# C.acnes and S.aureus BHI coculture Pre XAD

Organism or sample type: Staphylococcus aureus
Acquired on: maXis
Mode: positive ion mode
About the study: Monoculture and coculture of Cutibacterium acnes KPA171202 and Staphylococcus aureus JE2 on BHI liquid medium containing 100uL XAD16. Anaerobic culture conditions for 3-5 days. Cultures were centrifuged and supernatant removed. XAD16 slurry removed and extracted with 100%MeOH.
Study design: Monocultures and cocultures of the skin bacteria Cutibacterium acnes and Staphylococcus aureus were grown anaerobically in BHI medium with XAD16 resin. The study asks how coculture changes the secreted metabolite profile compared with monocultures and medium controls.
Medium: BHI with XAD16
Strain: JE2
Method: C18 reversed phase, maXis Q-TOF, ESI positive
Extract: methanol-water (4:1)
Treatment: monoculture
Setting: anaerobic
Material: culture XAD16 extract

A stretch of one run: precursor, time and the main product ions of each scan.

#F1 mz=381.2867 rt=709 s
mz,intensity
381.284,999
379.177,66
337.234,197
336.226,624
334.209,107
292.172,132
291.170,777
279.171,116
236.124,117
235.116,87
234.111,306
180.102,193
152.068,68
112.082,130

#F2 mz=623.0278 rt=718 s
mz,intensity
621.415,132
558.027,321
540.007,999
477.994,375
475.993,169
455.986,249
415.955,99
393.963,151
351.963,90
309.955,87
290.925,116
287.944,109
269.937,121
163.159,80

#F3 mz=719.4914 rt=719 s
mz,intensity
719.489,999
717.521,65
717.441,110
487.324,61
429.285,98
427.261,87
274.214,58
233.176,111
215.166,139
177.123,56
157.120,241
115.073,81
101.097,58
99.079,102

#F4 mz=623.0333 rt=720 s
mz,intensity
623.029,984
621.416,171
558.018,444
540.007,999
477.993,352
475.993,194
456.995,119
455.974,92
447.305,98
415.967,120
393.968,393
351.961,204
333.945,94
289.945,119

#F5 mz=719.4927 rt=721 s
mz,intensity
719.496,999
643.442,56
430.283,72
429.279,119
353.229,62
331.252,61
295.190,61
274.208,58
264.180,75
233.174,64
215.170,156
177.119,77
175.137,77
157.122,373

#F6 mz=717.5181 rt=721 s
mz,intensity
715.302,150
701.495,130
642.480,106
470.129,114
429.287,205
411.280,127
233.182,188
215.165,535
206.142,122
173.028,106
158.124,159
157.123,999
117.090,164
115.075,124

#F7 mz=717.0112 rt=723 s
mz,intensity
715.230,87
604.411,85
429.279,178
371.242,140
273.204,173
253.098,75
233.176,109
215.164,330
206.138,210
177.123,118
175.134,94
157.123,999
115.077,73
99.079,82

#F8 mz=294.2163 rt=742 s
mz,intensity
292.201,91
251.165,65
250.166,212
249.162,999
247.143,251
239.130,58
237.120,64
221.165,416
221.124,67
193.134,89
137.070,191
134.098,131
126.076,56
125.072,318

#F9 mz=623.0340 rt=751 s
mz,intensity
623.029,999
621.398,189
558.015,562
539.996,958
477.986,474
475.998,312
457.981,193
455.978,371
413.974,264
393.966,285
351.957,365
331.960,275
291.939,203
287.946,189

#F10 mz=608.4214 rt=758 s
mz,intensity
608.423,999
418.987,36
371.108,21
356.071,28
355.069,101
344.979,18
301.029,15
299.059,67
285.011,24
281.047,18
268.991,17
240.095,17
239.098,35
167.054,30

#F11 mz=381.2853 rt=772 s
mz,intensity
381.284,999
379.278,109
336.229,512
292.174,128
291.171,472
279.168,177
263.139,103
236.125,142
235.115,110
234.112,309
225.159,156
206.115,170
180.101,125
126.094,165

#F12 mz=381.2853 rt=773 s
mz,intensity
381.285,999
337.230,208
336.231,698
295.194,102
291.169,515
279.172,202
263.135,101
250.154,121
236.131,125
234.114,389
206.124,141
194.078,102
180.102,161
112.077,271

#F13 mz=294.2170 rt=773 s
mz,intensity
294.215,348
292.199,110
250.159,146
249.159,999
248.147,63
247.140,190
239.135,62
237.125,67
221.160,265
216.002,70
193.129,159
173.066,54
137.075,83
125.070,230

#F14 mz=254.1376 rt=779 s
mz,intensity
254.138,999
229.150,56
226.114,69
213.115,261
212.235,67
212.126,154
211.119,60
210.110,73
196.091,71
172.084,260
166.096,59
135.117,71
107.059,195
105.046,54

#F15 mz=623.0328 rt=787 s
mz,intensity
623.032,999
558.017,365
541.008,100
540.007,972
478.988,64
477.989,370
475.992,221
457.981,58
455.987,225
415.975,114
413.976,151
393.971,223
351.958,74
331.953,107

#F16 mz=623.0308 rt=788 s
mz,intensity
623.033,978
558.016,365
541.012,128
540.006,999
477.990,408
475.995,215
457.983,64
455.990,210
415.972,114
413.977,133
393.970,189
351.961,109
331.955,123
289.944,78

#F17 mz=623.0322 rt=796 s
mz,intensity
623.034,903
558.018,319
541.011,114
540.007,999
477.990,398
475.996,217
457.982,61
455.989,209
415.973,122
413.977,156
393.970,227
351.961,79
331.955,147
289.943,65

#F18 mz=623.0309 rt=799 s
mz,intensity
623.033,905
558.017,339
541.009,132
540.007,999
477.990,413
475.993,247
457.989,71
455.987,179
415.973,132
413.977,147
393.971,209
351.960,99
331.953,134
289.943,83

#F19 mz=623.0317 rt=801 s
mz,intensity
623.032,999
558.016,318
541.010,117
540.006,950
477.989,397
475.993,212
457.983,72
455.988,174
415.972,130
413.976,123
393.970,177
353.954,55
351.958,75
331.954,93

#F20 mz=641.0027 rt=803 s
mz,intensity
622.036,871
602.019,999
593.525,379
550.349,447
519.205,370
475.583,365
244.127,360
230.112,479
217.114,534
152.062,383
150.092,365
147.081,383
128.066,379
118.084,360

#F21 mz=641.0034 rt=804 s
mz,intensity
641.009,224
622.045,506
622.010,210
617.204,198
603.033,203
602.022,999
508.090,219
507.067,189
397.209,217
344.887,273
339.181,236
284.118,196
127.085,224
103.056,182

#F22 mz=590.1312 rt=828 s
mz,intensity
540.969,62
383.128,64
295.818,61
282.872,70
227.048,79
209.056,73
206.905,77
203.074,80
193.044,90
191.046,65
153.059,183
152.050,999
152.024,154
135.023,60

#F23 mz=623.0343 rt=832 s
mz,intensity
558.009,327
541.003,118
539.998,999
477.983,379
475.986,232
457.976,59
455.977,188
415.965,126
413.968,140
393.964,217
351.958,81
331.949,102
289.936,67
287.943,52
